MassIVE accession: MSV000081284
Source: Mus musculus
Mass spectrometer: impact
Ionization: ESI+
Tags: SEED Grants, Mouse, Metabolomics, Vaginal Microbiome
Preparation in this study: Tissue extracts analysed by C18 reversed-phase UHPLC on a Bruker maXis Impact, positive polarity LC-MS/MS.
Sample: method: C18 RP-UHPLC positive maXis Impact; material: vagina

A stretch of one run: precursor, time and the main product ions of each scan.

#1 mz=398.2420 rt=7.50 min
163.011 | 29 / 184.073 | 26 /
337.201 | 24 / 339.215 | 48 /
398.242 | 999

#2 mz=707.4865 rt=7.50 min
184.072 | 224 / 707.487 | 999

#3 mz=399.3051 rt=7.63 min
143.081 | 20 / 175.013 | 52 /
231.075 | 19 / 311.292 | 84 /
331.209 | 15 / 339.218 | 41 /
399.305 | 999

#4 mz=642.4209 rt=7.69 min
158.963 | 56 / 642.419 | 999

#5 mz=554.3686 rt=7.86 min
184.069 | 52 / 426.329 | 21 /
554.368 | 999

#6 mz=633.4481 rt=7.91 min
184.071 | 28 / 226.946 | 49 /
519.262 | 30 / 633.450 | 999

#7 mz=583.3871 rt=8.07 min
519.254 | 22 / 583.388 | 999

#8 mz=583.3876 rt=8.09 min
117.089 | 13 / 184.072 | 12 /
519.240 | 16 / 583.387 | 999

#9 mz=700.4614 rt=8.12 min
157.101 | 39 / 158.959 | 32 /
184.071 | 493 / 226.949 | 55 /
339.285 | 332 / 340.289 | 52 /
364.254 | 30 / 641.373 | 42 /
700.459 | 999

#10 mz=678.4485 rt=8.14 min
184.073 | 150 / 675.415 | 54 /
678.445 | 999

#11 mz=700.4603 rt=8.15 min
95.084 | 46 / 97.101 | 36 /
158.962 | 43 / 184.070 | 576 /
226.949 | 124 / 339.286 | 224 /
340.283 | 57 / 364.256 | 59 /
561.512 | 39 / 700.459 | 999

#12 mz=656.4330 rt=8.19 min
184.069 | 50 / 519.266 | 57 /
616.167 | 140 / 617.175 | 35 /
656.432 | 999

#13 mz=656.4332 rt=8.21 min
351.223 | 38 / 519.248 | 126 /
616.172 | 43 / 617.174 | 46 /
653.397 | 51 / 654.400 | 39 /
656.431 | 999

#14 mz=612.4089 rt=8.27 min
612.344 | 58 / 612.409 | 999

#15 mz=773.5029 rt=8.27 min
184.071 | 999 / 185.074 | 76 /
194.999 | 38 / 226.949 | 60 /
339.285 | 33 / 591.527 | 34 /
629.551 | 72 / 631.560 | 46 /
771.510 | 32 / 773.508 | 630

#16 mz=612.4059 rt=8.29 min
447.283 | 17 / 612.407 | 999

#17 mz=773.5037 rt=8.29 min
184.071 | 999 / 185.076 | 68 /
194.999 | 58 / 226.948 | 51 /
341.303 | 32 / 629.547 | 42 /
631.558 | 43 / 632.560 | 39 /
770.583 | 33 / 773.505 | 689

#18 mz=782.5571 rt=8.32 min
146.980 | 179 / 184.070 | 999 /
185.073 | 42 / 577.512 | 50 /
599.495 | 73 / 721.471 | 46 /
723.487 | 110 / 724.489 | 52 /
780.542 | 75 / 782.556 | 192

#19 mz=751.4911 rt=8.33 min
146.980 | 678 / 184.070 | 514 /
361.270 | 160 / 551.493 | 295 /
570.514 | 236 / 573.481 | 290 /
694.507 | 329 / 695.506 | 204 /
697.465 | 384 / 751.495 | 999

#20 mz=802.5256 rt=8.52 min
117.091 | 52 / 124.998 | 34 /
146.980 | 119 / 184.069 | 999 /
185.073 | 79 / 623.493 | 56 /
625.501 | 42 / 747.482 | 40 /
749.506 | 61 / 802.526 | 396

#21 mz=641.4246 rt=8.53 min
117.088 | 17 / 226.951 | 17 /
283.259 | 15 / 389.247 | 12 /
447.289 | 19 / 563.370 | 10 /
639.380 | 36 / 641.425 | 999

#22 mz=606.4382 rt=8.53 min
104.105 | 328 / 124.997 | 51 /
184.071 | 999 / 185.072 | 53 /
200.947 | 59 / 544.344 | 41 /
588.434 | 98 / 589.431 | 39 /
606.442 | 376

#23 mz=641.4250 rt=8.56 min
283.262 | 13 / 389.241 | 12 /
447.287 | 10 / 563.365 | 18 /
639.383 | 21 / 641.425 | 999

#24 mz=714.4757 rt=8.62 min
184.071 | 315 / 226.947 | 32 /
710.949 | 53 / 714.470 | 999

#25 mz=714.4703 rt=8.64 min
184.067 | 259 / 226.945 | 36 /
577.505 | 31 / 714.473 | 999

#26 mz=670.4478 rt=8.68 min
311.292 | 47 / 670.446 | 999

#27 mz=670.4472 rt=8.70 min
669.079 | 23 / 669.428 | 68 /
669.758 | 65 / 670.093 | 32 /
670.444 | 999

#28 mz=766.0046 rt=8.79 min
146.981 | 56 / 184.070 | 999 /
185.073 | 141 / 186.075 | 78 /
577.517 | 68 / 578.509 | 42 /
627.527 | 52 / 709.496 | 38 /
762.582 | 65 / 766.006 | 463

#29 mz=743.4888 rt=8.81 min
184.069 | 999 / 601.508 | 34 /
602.514 | 32 / 603.526 | 69 /
605.539 | 128 / 606.546 | 54 /
682.473 | 27 / 740.548 | 28 /
741.536 | 27 / 743.491 | 503

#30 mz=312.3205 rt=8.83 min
88.074 | 183 / 184.885 | 49 /
312.320 | 999

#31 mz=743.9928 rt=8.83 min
146.977 | 22 / 184.069 | 999 /
185.070 | 38 / 603.531 | 48 /
604.530 | 34 / 605.537 | 99 /
606.544 | 37 / 682.467 | 29 /
703.455 | 22 / 743.992 | 479

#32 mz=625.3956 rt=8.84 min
393.965 | 28 / 455.977 | 33 /
475.985 | 30 / 477.983 | 51 /
539.997 | 121 / 540.998 | 32 /
558.003 | 43 / 622.017 | 999 /
623.021 | 261 / 625.400 | 53

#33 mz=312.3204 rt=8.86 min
88.074 | 246 / 310.308 | 70 /
312.321 | 999

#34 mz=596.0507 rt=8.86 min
90.976 | 63 / 104.105 | 269 /
158.962 | 70 / 184.069 | 741 /
184.889 | 72 / 185.074 | 62 /
252.872 | 65 / 411.378 | 65 /
594.440 | 210 / 596.047 | 999

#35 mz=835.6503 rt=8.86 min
146.978 | 137 / 184.069 | 999 /
207.994 | 131 / 649.509 | 107 /
651.523 | 125 / 652.591 | 189 /
776.580 | 184 / 777.585 | 110 /
832.571 | 118 / 835.651 | 252

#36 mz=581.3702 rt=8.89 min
158.959 | 79 / 184.070 | 68 /
252.876 | 49 / 581.370 | 999

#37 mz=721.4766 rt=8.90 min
184.070 | 999 / 185.070 | 58 /
226.949 | 52 / 361.265 | 46 /
577.516 | 36 / 578.507 | 32 /
681.473 | 40 / 718.464 | 27 /
719.552 | 33 / 721.474 | 644

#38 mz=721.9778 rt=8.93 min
120.963 | 50 / 124.997 | 55 /
158.963 | 59 / 164.004 | 43 /
184.069 | 999 / 185.073 | 41 /
226.948 | 42 / 686.433 | 41 /
719.417 | 37 / 721.982 | 628

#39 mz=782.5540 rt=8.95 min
146.978 | 178 / 184.070 | 999 /
185.073 | 38 / 577.507 | 53 /
599.489 | 78 / 723.477 | 78 /
779.483 | 67 / 780.487 | 46 /
780.535 | 53 / 782.551 | 134

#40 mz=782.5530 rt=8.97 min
146.979 | 206 / 184.069 | 999 /
185.073 | 40 / 577.506 | 54 /
599.490 | 80 / 723.478 | 89 /
724.477 | 43 / 779.485 | 45 /
780.541 | 59 / 782.551 | 147

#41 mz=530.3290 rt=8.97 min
329.240 | 75 / 527.288 | 45 /
527.382 | 999 / 528.318 | 111 /
528.385 | 381 / 530.329 | 621

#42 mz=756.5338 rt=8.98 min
146.978 | 96 / 164.991 | 24 /
184.069 | 999 / 551.493 | 28 /
573.473 | 46 / 574.478 | 23 /
697.466 | 54 / 698.473 | 22 /
756.535 | 75

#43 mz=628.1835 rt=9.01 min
224.062 | 390 / 225.038 | 430 /
226.947 | 948 / 285.006 | 762 /
299.051 | 725 / 355.060 | 999 /
356.061 | 675 / 357.058 | 416 /
359.018 | 405 / 371.094 | 518

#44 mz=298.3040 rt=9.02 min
71.085 | 50 / 184.886 | 127 /
298.305 | 999

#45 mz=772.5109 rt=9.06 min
124.997 | 23 / 158.962 | 29 /
184.069 | 999 / 185.070 | 46 /
195.000 | 33 / 226.946 | 94 /
362.925 | 24 / 756.528 | 39 /
769.448 | 25 / 772.508 | 360

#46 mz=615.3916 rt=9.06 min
218.913 | 55 / 264.261 | 85 /
615.392 | 999

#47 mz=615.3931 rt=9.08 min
184.066 | 77 / 216.915 | 106 /
226.951 | 106 / 447.283 | 70 /
615.394 | 999

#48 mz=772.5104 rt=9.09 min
124.997 | 31 / 184.069 | 999 /
185.069 | 62 / 226.947 | 107 /
362.922 | 24 / 629.543 | 21 /
756.535 | 52 / 772.508 | 215

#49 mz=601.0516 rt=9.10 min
90.974 | 53 / 158.958 | 110 /
184.886 | 47 / 226.946 | 120 /
598.379 | 64 / 601.050 | 999

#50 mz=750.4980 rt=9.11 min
164.006 | 73 / 184.069 | 770 /
185.073 | 97 / 226.948 | 65 /
361.266 | 117 / 606.539 | 189 /
694.500 | 64 / 707.487 | 66 /
747.487 | 82 / 750.494 | 999

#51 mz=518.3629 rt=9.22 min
249.062 | 32 / 305.122 | 223 /
306.129 | 40 / 361.185 | 999 /
362.187 | 278 / 417.246 | 595 /
418.248 | 176 / 451.367 | 45 /
473.308 | 275 / 474.310 | 113

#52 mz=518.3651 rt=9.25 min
249.061 | 46 / 305.123 | 217 /
306.124 | 35 / 361.185 | 999 /
362.188 | 250 / 417.246 | 608 /
418.249 | 180 / 419.250 | 33 /
473.310 | 285 / 474.313 | 121

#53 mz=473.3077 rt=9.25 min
184.886 | 66 / 249.063 | 242 /
250.067 | 41 / 305.122 | 553 /
306.125 | 146 / 361.185 | 999 /
362.188 | 330 / 417.244 | 229 /
418.244 | 61 / 473.312 | 67

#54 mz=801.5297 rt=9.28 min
86.093 | 35 / 146.978 | 34 /
184.069 | 999 / 185.070 | 57 /
216.916 | 32 / 226.946 | 113 /
621.469 | 31 / 780.537 | 47 /
798.539 | 37 / 801.532 | 482

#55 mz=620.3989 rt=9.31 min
393.960 | 137 / 415.959 | 112 /
455.981 | 133 / 475.983 | 141 /
477.977 | 296 / 539.951 | 106 /
539.993 | 659 / 540.995 | 149 /
558.006 | 326 / 620.396 | 999

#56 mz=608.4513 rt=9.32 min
104.104 | 247 / 184.069 | 999 /
185.072 | 64 / 200.947 | 59 /
590.444 | 69 / 605.387 | 305 /
605.722 | 361 / 606.058 | 190 /
606.387 | 61 / 608.451 | 492

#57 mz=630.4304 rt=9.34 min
104.105 | 293 / 146.976 | 134 /
158.960 | 110 / 226.945 | 165 /
571.307 | 78 / 571.360 | 999 /
572.362 | 368 / 605.722 | 95 /
606.061 | 117 / 630.432 | 310

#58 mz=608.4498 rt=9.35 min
104.104 | 261 / 124.997 | 49 /
184.069 | 999 / 185.070 | 43 /
590.440 | 58 / 605.390 | 268 /
605.721 | 248 / 606.057 | 116 /
606.390 | 74 / 608.448 | 339

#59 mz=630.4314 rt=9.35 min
86.094 | 71 / 104.105 | 342 /
146.978 | 108 / 158.961 | 52 /
226.943 | 163 / 425.383 | 98 /
571.359 | 999 / 572.363 | 411 /
605.387 | 135 / 630.431 | 416

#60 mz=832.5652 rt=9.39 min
146.978 | 595 / 184.068 | 560 /
649.502 | 769 / 650.507 | 363 /
773.487 | 696 / 774.493 | 321 /
776.577 | 233 / 830.549 | 338 /
831.054 | 265 / 832.562 | 999

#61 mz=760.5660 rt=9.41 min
124.996 | 22 / 146.977 | 35 /
184.068 | 999 / 185.071 | 52 /
577.502 | 23 / 757.501 | 583 /
758.005 | 521 / 758.503 | 253 /
759.007 | 94 / 760.562 | 62

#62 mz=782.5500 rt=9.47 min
146.977 | 210 / 184.068 | 999 /
207.993 | 41 / 577.510 | 53 /
599.484 | 107 / 600.492 | 39 /
723.483 | 94 / 724.480 | 45 /
780.527 | 35 / 782.548 | 196

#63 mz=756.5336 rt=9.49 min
86.095 | 38 / 146.977 | 256 /
184.068 | 999 / 551.492 | 131 /
552.492 | 48 / 573.468 | 132 /
574.474 | 56 / 697.457 | 165 /
698.466 | 70 / 756.535 | 212

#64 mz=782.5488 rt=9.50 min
146.977 | 342 / 184.068 | 999 /
207.992 | 41 / 226.946 | 50 /
577.507 | 82 / 599.485 | 112 /
600.487 | 59 / 723.474 | 115 /
724.482 | 67 / 782.544 | 221

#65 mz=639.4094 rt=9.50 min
200.949 | 55 / 226.943 | 112 /
636.434 | 61 / 639.407 | 999

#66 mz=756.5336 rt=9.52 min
86.093 | 43 / 146.978 | 221 /
184.068 | 999 / 551.490 | 95 /
552.494 | 40 / 573.472 | 79 /
574.480 | 28 / 697.460 | 131 /
698.461 | 57 / 756.530 | 180

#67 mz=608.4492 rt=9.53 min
104.106 | 227 / 184.068 | 999 /
185.072 | 79 / 200.947 | 66 /
226.948 | 36 / 282.273 | 63 /
283.254 | 38 / 425.386 | 42 /
590.451 | 44 / 608.451 | 362

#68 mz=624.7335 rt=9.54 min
216.916 | 23 / 226.945 | 37 /
393.961 | 25 / 475.983 | 22 /
477.975 | 47 / 539.992 | 113 /
558.005 | 26 / 622.012 | 999 /
623.016 | 173 / 624.733 | 210

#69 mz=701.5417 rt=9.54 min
158.959 | 45 / 184.067 | 999 /
185.071 | 38 / 223.056 | 31 /
226.944 | 263 / 339.278 | 96 /
355.056 | 31 / 359.020 | 36 /
362.922 | 28 / 630.423 | 34

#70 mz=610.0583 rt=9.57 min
104.104 | 242 / 184.068 | 893 /
185.071 | 79 / 200.946 | 127 /
282.275 | 77 / 310.298 | 155 /
327.331 | 83 / 565.554 | 84 /
608.453 | 411 / 610.055 | 999

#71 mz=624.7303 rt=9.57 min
158.961 | 29 / 216.917 | 22 /
226.944 | 40 / 455.977 | 23 /
477.977 | 28 / 539.992 | 98 /
558.003 | 40 / 622.011 | 999 /
623.017 | 169 / 624.732 | 125

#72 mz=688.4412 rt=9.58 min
158.959 | 54 / 216.915 | 81 /
226.946 | 113 / 685.410 | 47 /
688.438 | 999

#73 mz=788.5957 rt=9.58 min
146.979 | 23 / 184.068 | 999 /
185.072 | 52 / 603.518 | 26 /
604.520 | 24 / 605.537 | 54 /
786.520 | 537 / 787.022 | 457 /
788.597 | 44

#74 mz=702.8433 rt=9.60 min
90.974 | 55 / 158.960 | 109 /
184.067 | 999 / 185.072 | 110 /
226.946 | 377 / 266.273 | 24 /
313.268 | 28 / 339.280 | 60 /
362.914 | 43

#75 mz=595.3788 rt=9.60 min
90.974 | 73 / 129.981 | 63 /
158.960 | 133 / 184.884 | 137 /
226.945 | 182 / 252.871 | 154 /
320.854 | 155 / 321.850 | 47 /
595.381 | 999

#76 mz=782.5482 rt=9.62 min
86.094 | 84 / 146.977 | 820 /
184.068 | 999 / 577.503 | 232 /
578.507 | 120 / 599.486 | 363 /
600.492 | 144 / 723.474 | 372 /
724.478 | 182 / 782.545 | 681

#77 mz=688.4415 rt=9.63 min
184.068 | 118 / 216.913 | 95 /
226.944 | 177 / 685.418 | 56 /
688.437 | 999

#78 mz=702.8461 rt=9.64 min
86.094 | 47 / 90.975 | 46 /
158.958 | 100 / 184.068 | 999 /
185.071 | 99 / 186.078 | 48 /
226.945 | 545 / 339.280 | 75 /
362.917 | 76 / 430.902 | 52

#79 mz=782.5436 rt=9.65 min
86.094 | 119 / 146.977 | 721 /
184.068 | 999 / 577.502 | 252 /
578.512 | 82 / 599.484 | 328 /
600.487 | 141 / 723.475 | 360 /
724.476 | 146 / 782.546 | 637

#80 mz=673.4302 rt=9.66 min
129.983 | 66 / 184.069 | 91 /
200.944 | 109 / 226.942 | 124 /
265.952 | 125 / 673.433 | 999

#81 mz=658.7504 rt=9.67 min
158.959 | 62 / 184.881 | 77 /
216.915 | 64 / 226.945 | 141 /
252.869 | 171 / 320.852 | 90 /
656.067 | 55 / 658.752 | 999

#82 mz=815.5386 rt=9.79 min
146.977 | 33 / 158.959 | 37 /
184.068 | 999 / 185.071 | 78 /
186.070 | 41 / 207.991 | 61 /
226.943 | 36 / 627.516 | 33 /
812.579 | 30 / 815.538 | 858

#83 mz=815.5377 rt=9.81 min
184.067 | 841 / 185.071 | 66 /
207.992 | 106 / 216.916 | 49 /
226.944 | 71 / 605.525 | 31 /
628.524 | 33 / 629.525 | 33 /
812.591 | 32 / 815.540 | 999

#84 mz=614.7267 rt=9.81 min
158.958 | 72 / 216.915 | 146 /
226.945 | 78 / 282.269 | 97 /
283.271 | 67 / 310.303 | 85 /
311.306 | 192 / 566.563 | 146 /
614.731 | 999

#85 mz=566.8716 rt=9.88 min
90.975 | 240 / 129.984 | 66 /
158.960 | 523 / 226.945 | 999 /
228.951 | 57 / 282.268 | 136 /
299.303 | 55 / 310.301 | 149 /
311.302 | 68 / 362.914 | 61

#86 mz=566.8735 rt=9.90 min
90.974 | 204 / 129.982 | 45 /
158.959 | 610 / 226.944 | 999 /
281.280 | 42 / 282.271 | 163 /
299.299 | 72 / 310.302 | 176 /
311.302 | 55 / 327.323 | 59

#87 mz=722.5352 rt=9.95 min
90.973 | 23 / 142.932 | 18 /
158.961 | 24 / 184.068 | 83 /
216.917 | 47 / 226.945 | 112 /
243.931 | 38 / 265.953 | 20 /
719.458 | 27 / 722.534 | 999

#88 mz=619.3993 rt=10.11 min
158.958 | 96 / 164.916 | 107 /
218.911 | 92 / 226.945 | 118 /
455.975 | 81 / 475.980 | 105 /
477.971 | 129 / 539.988 | 306 /
558.000 | 186 / 619.399 | 999

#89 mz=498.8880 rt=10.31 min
90.974 | 629 / 129.987 | 109 /
158.959 | 999 / 184.883 | 173 /
226.945 | 797 / 227.947 | 58 /
252.867 | 60

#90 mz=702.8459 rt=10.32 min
90.975 | 69 / 129.985 | 39 /
158.960 | 256 / 226.945 | 999 /
227.944 | 51 / 252.873 | 43 /
265.954 | 52 / 294.930 | 51 /
362.919 | 70 / 699.478 | 101

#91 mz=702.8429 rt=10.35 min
90.974 | 59 / 129.983 | 46 /
158.959 | 247 / 226.945 | 999 /
265.954 | 57 / 294.933 | 45 /
362.921 | 138 / 430.908 | 43 /
698.973 | 55 / 700.477 | 62

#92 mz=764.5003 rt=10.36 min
158.959 | 140 / 184.067 | 853 /
185.069 | 127 / 216.914 | 295 /
218.912 | 123 / 226.945 | 619 /
265.958 | 122 / 623.488 | 999 /
624.493 | 440 / 625.490 | 142

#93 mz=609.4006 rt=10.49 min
129.984 | 172 / 158.960 | 151 /
197.968 | 59 / 200.949 | 205 /
213.021 | 47 / 226.945 | 142 /
265.956 | 126 / 609.402 | 999

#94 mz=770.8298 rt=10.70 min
90.975 | 49 / 129.983 | 64 /
158.960 | 189 / 197.973 | 38 /
226.945 | 999 / 227.946 | 55 /
265.956 | 180 / 294.935 | 64 /
362.917 | 254 / 430.905 | 124

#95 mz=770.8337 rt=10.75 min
90.974 | 38 / 129.985 | 35 /
158.960 | 121 / 197.972 | 31 /
226.946 | 999 / 227.950 | 68 /
265.955 | 88 / 294.932 | 50 /
362.919 | 200 / 430.904 | 111

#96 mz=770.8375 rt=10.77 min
90.975 | 59 / 129.984 | 47 /
158.958 | 164 / 226.946 | 999 /
227.947 | 37 / 265.956 | 118 /
294.936 | 112 / 362.917 | 195 /
430.904 | 114 / 770.827 | 39

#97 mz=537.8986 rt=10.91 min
90.974 | 65 / 129.984 | 248 /
158.961 | 104 / 197.969 | 90 /
226.949 | 103 / 252.261 | 142 /
264.263 | 999 / 265.267 | 140 /
265.955 | 100 / 282.272 | 214

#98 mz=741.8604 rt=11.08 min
90.976 | 76 / 129.985 | 222 /
158.962 | 295 / 216.914 | 99 /
226.946 | 646 / 265.957 | 999 /
336.923 | 81 / 362.922 | 133 /
401.929 | 77 / 469.915 | 83

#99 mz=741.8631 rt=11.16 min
129.985 | 332 / 158.962 | 226 /
197.971 | 141 / 226.947 | 693 /
265.957 | 999 / 294.932 | 66 /
313.269 | 71 / 362.917 | 120 /
401.927 | 140 / 599.484 | 72

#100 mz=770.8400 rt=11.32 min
90.976 | 85 / 129.985 | 41 /
158.960 | 176 / 226.948 | 999 /
227.952 | 39 / 265.961 | 110 /
294.930 | 81 / 362.920 | 237 /
363.924 | 33 / 430.906 | 146
